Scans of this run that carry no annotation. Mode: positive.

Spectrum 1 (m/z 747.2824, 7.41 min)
ProductMz,Relative
95.9888,17
116.1226,17
118.9336,17
136.0638,17
151.0638,34
175.1169,17
180.0950,999
187.0851,17
245.1314,17
280.1807,17
336.1528,17
444.0527,84
585.0724,34
747.2852,34

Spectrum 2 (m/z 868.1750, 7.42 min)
ProductMz,Relative
95.0466,54
106.9796,54
180.0950,271
259.0923,108
317.1705,108
352.3892,54
361.1623,217
361.3546,54
396.0877,54
398.3649,54
428.0448,271
444.0379,108
543.1227,108
868.1711,999

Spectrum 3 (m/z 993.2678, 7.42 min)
ProductMz,Relative
220.9961,16
223.0546,16
252.2431,16
257.2699,16
260.7825,16
274.1001,16
313.8380,32
464.1435,32
566.2076,48
601.1757,32
646.2019,111
864.2335,80
868.1836,48
993.2644,999

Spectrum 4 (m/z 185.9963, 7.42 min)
ProductMz,Relative
56.0523,333
69.0351,666
70.0712,666
71.0759,333
86.1000,666
88.0790,999
89.8606,333
93.0579,333
96.0492,333
100.9982,333
102.9951,333
106.0670,333
108.0475,333
127.0113,666

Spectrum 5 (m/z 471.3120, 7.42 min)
ProductMz,Relative
72.0842,999
84.0841,103
123.0607,103
130.0512,103
204.0937,138
209.0707,103
225.0947,330
227.1065,103
238.0731,103
256.0963,103
273.1232,138
274.1065,138
374.1604,103
387.1291,191

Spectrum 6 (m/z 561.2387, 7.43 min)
ProductMz,Relative
72.0794,141
127.0540,71
139.0717,71
155.1149,71
170.0286,71
171.0711,71
199.0715,71
202.1049,71
222.2384,71
225.1010,71
228.1561,71
318.1417,999
357.1531,141
471.2819,141

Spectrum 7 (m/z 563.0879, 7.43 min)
ProductMz,Relative
70.0677,333
84.0854,333
102.0531,333
102.8554,333
129.1057,333
136.0897,666
165.1185,333
185.1483,333
202.0469,333
211.1465,333
256.0873,333
264.1083,666
318.1442,999
319.1477,666

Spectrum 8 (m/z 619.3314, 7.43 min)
ProductMz,Relative
84.0803,666
87.0716,333
129.1057,666
137.0604,333
147.0810,333
239.1651,666
240.1419,666
257.1769,666
386.1867,666
491.2219,666
497.2644,666
514.2804,999
588.2982,666
602.3052,666

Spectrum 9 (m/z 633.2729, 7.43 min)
ProductMz,Relative
97.0365,177
120.0825,354
197.0640,177
218.1427,177
222.1965,177
227.1234,177
251.1657,177
270.6969,177
307.0132,177
311.2980,177
331.3893,177
509.0986,531
619.3276,999
633.2726,531

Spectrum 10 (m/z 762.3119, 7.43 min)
ProductMz,Relative
106.0526,68
126.0580,170
186.0788,144
204.0957,464
231.1120,51
274.0995,106
291.1271,86
292.1231,68
309.1396,999
366.1570,68
453.1841,51
471.2118,86
657.2651,68
762.3223,51

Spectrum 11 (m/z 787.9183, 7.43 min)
ProductMz,Relative
120.0887,144
186.0846,144
188.8458,72
204.0957,531
213.0766,72
217.2780,72
222.1148,72
231.1077,72
274.0972,144
309.1371,999
330.3591,144
599.3048,144
692.8636,144
693.3779,288

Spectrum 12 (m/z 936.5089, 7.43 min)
ProductMz,Relative
86.0974,333
195.2119,333
212.7813,333
345.2048,333
409.7142,333
432.2089,333
439.3113,999
440.3163,333
467.0993,333
553.3188,333
563.5109,333
584.0824,333
586.1425,333
787.8630,666

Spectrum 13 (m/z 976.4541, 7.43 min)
ProductMz,Relative
161.8250,47
185.8910,47
192.2348,47
204.0857,47
227.7784,47
233.2491,47
322.1474,47
413.8694,47
414.7905,47
442.8591,47
447.1043,47
484.0005,95
528.2053,95
976.4588,999

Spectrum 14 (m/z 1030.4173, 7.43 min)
ProductMz,Relative
174.1174,184
226.1185,184
227.1319,184
274.1275,184
323.1950,184
367.2012,184
394.2095,184
416.4724,184
663.5385,368
840.4392,368
840.9649,368
854.4431,368
889.4582,368
976.4588,999

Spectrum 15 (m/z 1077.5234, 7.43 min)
ProductMz,Relative
83.1063,201
179.1510,201
192.0030,201
212.1176,201
245.8288,201
262.8217,201
281.9070,201
341.3511,201
344.9019,201
522.2468,401
865.5046,401
915.0518,401
937.1154,401
1077.5332,999

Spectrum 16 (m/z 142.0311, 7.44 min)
ProductMz,Relative
42.0360,19
44.0514,999

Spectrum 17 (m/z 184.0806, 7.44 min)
ProductMz,Relative
45.0353,111
56.0513,32
58.0661,23
60.0838,133
70.0678,10
71.0749,360
80.9768,24
86.0988,985
98.9859,614
104.1108,104
125.0032,999
166.0700,67
184.0792,44

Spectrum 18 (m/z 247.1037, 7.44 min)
ProductMz,Relative
56.0503,21
84.0469,46
86.0975,36
98.9873,35
112.0428,14
119.0377,29
121.0533,17
125.0016,64
136.0670,999
148.0663,82
174.0843,14
176.0647,14
190.0783,14
230.0773,18

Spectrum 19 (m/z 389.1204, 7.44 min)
ProductMz,Relative
80.0487,20
81.0477,20
97.0311,140
111.0468,40
122.0729,320
123.0593,999
127.0479,40
129.0596,40
140.0830,40
152.0568,870
170.0673,40
177.0937,40
268.0447,117
291.8618,40

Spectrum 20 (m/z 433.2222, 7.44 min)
ProductMz,Relative
70.0666,110
97.0298,110
102.0589,220
122.0744,220
152.0603,220
158.0979,439
175.1280,439
197.0800,220
260.1087,220
304.1712,220
398.1879,330
415.2292,220
416.2034,220
433.2269,999

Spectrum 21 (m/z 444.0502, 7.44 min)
ProductMz,Relative
70.0666,11
89.0857,11
97.0298,90
110.0347,11
112.0502,11
135.0361,22
136.0670,22
152.0603,999
184.0811,22
192.0812,22
228.0991,22
246.1201,22
264.1201,58
346.0414,22

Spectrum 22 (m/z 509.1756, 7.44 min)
ProductMz,Relative
82.0655,135
86.0949,135
97.0270,135
122.9097,135
135.0345,135
152.0655,541
156.0688,271
168.8745,135
174.0843,999
179.0516,271
233.0714,271
308.1006,406
344.1095,541
362.1054,406

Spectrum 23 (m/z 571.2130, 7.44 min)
ProductMz,Relative
97.0325,33
131.1660,17
133.0835,17
136.0653,33
164.1162,17
174.0917,17
176.0628,17
177.0413,17
188.0435,17
259.1079,33
281.1034,50
295.1072,999
492.5597,33
509.1025,50

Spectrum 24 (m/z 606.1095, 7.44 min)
ProductMz,Relative
97.0311,20
152.0620,999
248.0907,13
264.1064,13
295.1048,33
364.0818,20
444.0465,402

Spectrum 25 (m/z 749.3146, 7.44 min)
ProductMz,Relative
70.0666,42
138.0594,168
152.0620,245
168.0719,168
180.0968,84
186.0848,84
204.0920,999
366.1522,388
407.2011,84
444.0524,209
528.2060,250
569.2343,126
587.2496,126
731.2970,84

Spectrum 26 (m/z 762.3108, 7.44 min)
ProductMz,Relative
106.0527,49
126.0582,117
138.0594,25
186.0887,73
204.0920,430
205.0568,25
213.0995,25
274.1046,90
291.1299,49
292.1115,102
309.1400,999
366.1522,108
471.2033,61
657.2661,49

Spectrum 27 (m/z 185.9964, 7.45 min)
ProductMz,Relative
42.0351,187
45.0334,187
58.0618,187
60.0794,187
70.0678,562
71.0796,375
80.0550,187
84.9914,187
86.1053,562
88.0831,375
93.0581,187
100.9941,375
127.0067,999
166.0683,375

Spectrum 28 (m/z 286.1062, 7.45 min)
ProductMz,Relative
45.0334,333
70.0666,666
71.0547,333
78.9885,333
86.1001,666
95.0507,333
101.0435,333
102.0575,333
120.0519,666
123.0453,333
126.0724,333
130.0578,333
209.0020,999
211.0223,666

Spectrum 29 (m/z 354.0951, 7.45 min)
ProductMz,Relative
45.9386,131
62.9294,131
70.0678,131
72.0796,131
97.0339,393
141.0762,262
142.0761,393
182.0902,262
238.9286,262
285.9070,999
312.9272,262
313.9150,524
340.9285,815
341.9205,880

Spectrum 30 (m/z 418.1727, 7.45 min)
ProductMz,Relative
70.0666,250
75.0690,250
84.0469,500
95.0890,250
110.0642,250
111.0720,250
127.0954,999
129.0692,500
172.1133,500
186.1002,500
188.0705,500
206.0704,500
214.0998,500
264.1041,500

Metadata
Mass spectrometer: ABI Sciex 6600 TripleTOF
Preparation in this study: Cells extracted with acetonitrile:methanol:water 2:2:1 with labeled internal standards, homogenized, sonicated, dried, reconstituted in 50% acetonitrile; HILIC (BEH Amide) UPLC with TripleTOF 6600 IDA, positive mode.
Run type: pooled QC
Run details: chromatography: Reversed phase; ACQUITY UPLC BEH Amide (100 x 2.1mm,1.7um); treatment: quality control; sample source: MCF-7 cell; material: Breast cancer cells
Data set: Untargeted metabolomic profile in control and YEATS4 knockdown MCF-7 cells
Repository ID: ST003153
